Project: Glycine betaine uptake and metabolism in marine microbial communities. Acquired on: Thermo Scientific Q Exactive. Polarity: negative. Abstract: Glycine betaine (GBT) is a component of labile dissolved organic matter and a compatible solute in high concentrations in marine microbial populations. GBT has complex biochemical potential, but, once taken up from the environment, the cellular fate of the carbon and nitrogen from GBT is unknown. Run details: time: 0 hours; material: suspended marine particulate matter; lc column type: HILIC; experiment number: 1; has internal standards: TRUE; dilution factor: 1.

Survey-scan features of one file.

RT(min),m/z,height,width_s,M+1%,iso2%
21.19,164.0822,1.2e5,22,-,-
21.19,225.0894,1.2e5,5,-,-
21.21,256.9111,1.8e5,9,-,-
21.23,107.0371,1.4e5,10,-,-
21.23,133.9841,1.3e5,9,-,-
21.23,222.9147,1.2e5,18,-,-
21.26,105.0447,6.5e5,27,-,-
21.27,60.8695,6.7e5,8,-,-
21.27,61.0269,2.7e5,29,-,-
21.29,210.0782,1.5e5,11,-,-
21.32,94.0286,2.0e5,29,-,-
21.32,200.0937,1.3e5,9,-,-
21.34,133.0591,1.4e5,18,-,-
21.34,112.9981,1.3e5,7,-,-
21.35,227.9425,2.1e5,5,-,-
21.35,165.0775,1.3e5,23,-,-
21.35,119.0604,9.6e4,8,-,-
21.37,132.0192,1.2e5,8,-,-
21.38,90.0086,6.5e5,10,-,-
21.38,94.9919,3.3e5,13,-,-
21.38,61.0049,2.8e5,9,-,-
21.38,61.0268,2.5e5,7,-,-
21.38,60.9784,2.3e5,15,-,-
21.38,183.0670,1.7e5,14,-,-
21.38,147.0303,1.5e5,8,-,-
21.38,280.9059,1.5e5,28,-,-
21.38,114.9352,1.4e5,9,-,-
21.40,249.9703,1.0e5,17,-,-
21.41,248.9223,2.3e5,27,-,-
21.41,289.8971,1.4e5,9,-,-
21.43,112.9845,1.9e5,13,-,-
21.43,312.9020,1.6e5,9,-,-
21.43,286.8887,9.2e4,7,-,-
21.45,246.9300,3.0e5,13,-,-
21.45,61.0364,2.5e5,21,-,-
21.45,96.9687,2.3e5,40,-,-
21.45,239.9233,1.6e5,4,-,-
21.46,150.0664,6.1e5,29,-,-
21.46,146.0715,2.7e5,12,-,-
21.46,108.0386,1.8e5,16,-,-
21.46,134.0714,1.7e5,24,-,-
21.46,228.9319,1.3e5,4,-,-
21.46,174.0778,1.2e5,15,-,-
21.48,186.0780,3.3e5,25,-,-
21.48,173.0826,2.5e5,13,-,-
21.48,222.9145,1.1e5,5,-,-
21.49,80.0107,2.7e5,29,-,-
21.49,256.9111,1.8e5,8,-,-
21.49,205.1594,1.7e5,10,-,-
21.51,162.0778,1.0e5,14,-,-
21.52,138.0663,4.7e5,10,-,-
21.52,189.0777,4.5e5,11,-,-
21.52,202.0731,4.1e5,7,-,-
21.52,232.0840,3.1e5,5,-,-
21.52,201.0778,3.0e5,28,-,-
21.52,190.0730,2.9e5,20,-,-
21.52,180.0772,2.8e5,7,-,-
21.52,199.0621,2.7e5,6,-,-
21.52,96.0556,2.7e5,8,-,-
21.52,216.0888,2.7e5,17,-,-
21.52,172.0510,2.4e5,6,-,-
21.52,204.0887,2.1e5,15,-,-
21.52,160.0622,2.0e5,6,-,-
21.52,135.0667,1.6e5,5,-,-
21.52,168.0771,1.4e5,5,-,-
21.54,162.0665,6.4e5,11,-,-
21.54,205.0728,5.8e5,4,-,-
21.54,127.0503,5.5e5,4,-,-
21.54,193.0726,5.3e5,4,-,-
21.54,187.0620,5.0e5,5,-,-
21.54,154.0614,4.8e5,5,-,-
21.54,137.0459,4.6e5,5,-,-
21.54,135.0554,4.5e5,6,-,-
21.54,190.0617,4.4e5,7,-,-
21.54,84.0192,4.1e5,4,-,-
21.54,177.0775,3.8e5,9,-,-
21.54,151.0617,3.6e5,5,-,-
21.54,185.0464,2.8e5,6,-,-
21.54,200.0574,2.8e5,6,-,-
21.54,174.0667,2.8e5,7,-,-
21.54,220.0838,2.5e5,7,-,-
21.54,230.0683,2.4e5,5,-,-
21.54,110.0430,2.3e5,12,-,-
21.54,143.0354,2.3e5,6,-,-
21.54,80.0242,1.7e5,4,-,-
21.54,194.0678,1.4e5,4,-,-
21.55,75.0199,2.1e5,4,-,-
21.55,195.0408,1.6e5,4,-,-
